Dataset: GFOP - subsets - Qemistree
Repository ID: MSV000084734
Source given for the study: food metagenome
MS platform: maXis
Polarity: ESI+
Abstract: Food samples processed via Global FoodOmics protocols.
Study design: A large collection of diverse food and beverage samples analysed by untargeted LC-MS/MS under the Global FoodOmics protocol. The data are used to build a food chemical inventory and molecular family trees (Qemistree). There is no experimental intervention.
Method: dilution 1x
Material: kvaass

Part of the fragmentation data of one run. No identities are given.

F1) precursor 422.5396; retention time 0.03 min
98.978 16
131.003 49
149.011 100
167.019 36

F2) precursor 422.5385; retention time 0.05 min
131.001 75
149.011 100
167.025 47
393.971 27

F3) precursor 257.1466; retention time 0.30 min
80.948 8
82.944 7
118.092 5
140.068 100
140.902 5
141.071 6
142.122 13
164.929 16

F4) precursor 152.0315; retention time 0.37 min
65.040 2
91.054 100
92.058 4
105.041 2
110.036 3
119.048 31
120.046 3
134.060 2
135.028 5
137.059 22
138.063 3

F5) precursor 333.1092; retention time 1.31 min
105.033 22
120.081 4
129.101 11
144.081 11
149.059 100
150.060 14
170.093 5
187.105 5
198.111 4
228.103 4
243.111 8
287.102 9
289.096 5
333.110 10

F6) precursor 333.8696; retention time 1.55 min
86.096 13
105.033 32
110.074 5
136.076 4
149.059 100
150.064 15
173.130 5

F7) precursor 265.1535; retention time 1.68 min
103.052 10
120.080 100
121.084 11
129.099 3
130.103 2
131.004 6
136.074 2
149.012 9

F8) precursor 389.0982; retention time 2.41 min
120.082 8
132.044 11
138.049 5
149.012 6
150.055 32
152.070 6
188.066 7
238.082 5
269.090 7
297.083 9
299.100 6
343.094 19
389.096 100

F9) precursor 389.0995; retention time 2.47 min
129.101 6
131.003 6
136.078 8
147.050 7
149.012 9
150.055 13
167.019 8
173.128 6
196.054 6
297.083 11
299.100 9
343.089 9
344.095 6
389.097 100

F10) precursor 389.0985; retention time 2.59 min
119.051 8
120.081 13
132.038 5
147.044 100
148.039 11
150.055 19
247.044 6
253.096 5
255.112 8
343.091 7
344.098 5
387.123 5
389.099 81

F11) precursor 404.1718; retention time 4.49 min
119.049 17
147.044 36
148.047 4
157.039 5
175.038 96
176.043 11
179.070 3
181.086 5
207.065 100
208.068 11

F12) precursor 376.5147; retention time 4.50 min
117.034 11
119.051 8
145.028 68
146.031 7
147.044 9
149.061 10
151.072 7
167.068 5
175.039 19
176.042 5
177.054 100
178.056 11
207.064 33
208.069 7

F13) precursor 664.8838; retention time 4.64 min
183.151 10
199.180 8
211.134 5
229.154 13
286.173 25
324.228 4
326.208 35
327.209 10
340.120 6
439.196 7
470.221 4
622.026 100
623.031 16
624.036 4

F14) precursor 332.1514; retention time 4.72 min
105.034 22
149.059 100
150.062 11
202.103 4
302.163 3

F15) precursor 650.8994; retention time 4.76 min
70.065 5
116.069 10
199.181 6
213.123 100
214.129 13
325.189 5
337.102 23
426.274 5
438.234 10
523.323 10
524.332 4
551.320 18
552.318 4
648.373 5

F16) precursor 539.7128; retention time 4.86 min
130.065 11
136.075 44
159.092 7
181.098 46
182.103 6
209.092 27
427.128 15
428.129 11
471.691 27
472.197 10
493.690 100
494.194 60
494.691 25
498.180 7

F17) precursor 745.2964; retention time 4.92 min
151.075 56
152.076 7
231.065 48
351.085 56
352.095 10
383.112 100
384.115 21
385.118 7
424.140 72
425.145 12
550.206 9
578.204 17
579.205 9
745.294 14

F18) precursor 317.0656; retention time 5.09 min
105.034 36
149.017 6
149.060 100
150.058 12
153.020 16
217.050 6
229.049 16
257.048 8
273.039 13
274.047 19
285.036 10
302.040 62
303.045 8
317.067 98

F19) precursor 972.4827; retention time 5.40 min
189.160 9
191.179 45
192.184 7
203.179 16
205.195 18
213.125 7
235.171 7
247.167 15
249.185 15
393.352 11
439.358 100
440.361 29
441.368 10
641.396 5

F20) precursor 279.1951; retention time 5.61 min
103.055 17
131.000 5
131.049 28
137.060 100
138.062 7
145.067 7
163.076 18
167.024 6
177.091 9
221.031 4

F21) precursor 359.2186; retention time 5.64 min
105.034 13
106.037 4
162.127 9
163.074 6
202.108 6
359.220 100

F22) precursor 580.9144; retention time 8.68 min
157.113 70
175.132 100
389.254 97
447.290 71
505.331 59
563.374 59

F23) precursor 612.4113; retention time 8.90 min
175.135 4
389.250 9
447.298 7
505.340 6
612.414 100

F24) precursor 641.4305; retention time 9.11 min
117.091 6
331.212 6
389.249 5
447.294 7
505.339 5
641.435 100

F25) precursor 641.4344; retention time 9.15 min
233.177 5
389.250 5
447.295 8
563.374 6
641.434 100

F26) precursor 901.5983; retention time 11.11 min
87.045 5
117.092 3
157.119 3
200.121 3
417.251 4
475.282 3
533.329 4
591.371 5
649.411 6
707.458 4
765.500 3
879.101 3
899.625 3
901.596 100

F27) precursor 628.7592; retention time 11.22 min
447.297 7
467.311 4
496.329 4
612.725 4
628.757 100

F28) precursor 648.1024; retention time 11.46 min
87.043 4
115.074 3
135.000 4
184.982 4
205.064 3
207.027 3
337.104 22
380.248 5
467.298 3
505.336 4
525.352 5
632.094 4
632.409 4
648.104 100

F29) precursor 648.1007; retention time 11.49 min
115.964 3
132.988 4
135.005 6
184.977 4
203.052 4
337.101 20
338.107 5
438.282 4
447.294 6
496.335 5
505.330 6
621.416 6
632.424 8
648.102 100

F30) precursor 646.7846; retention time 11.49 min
337.104 100
496.325 42
632.425 66
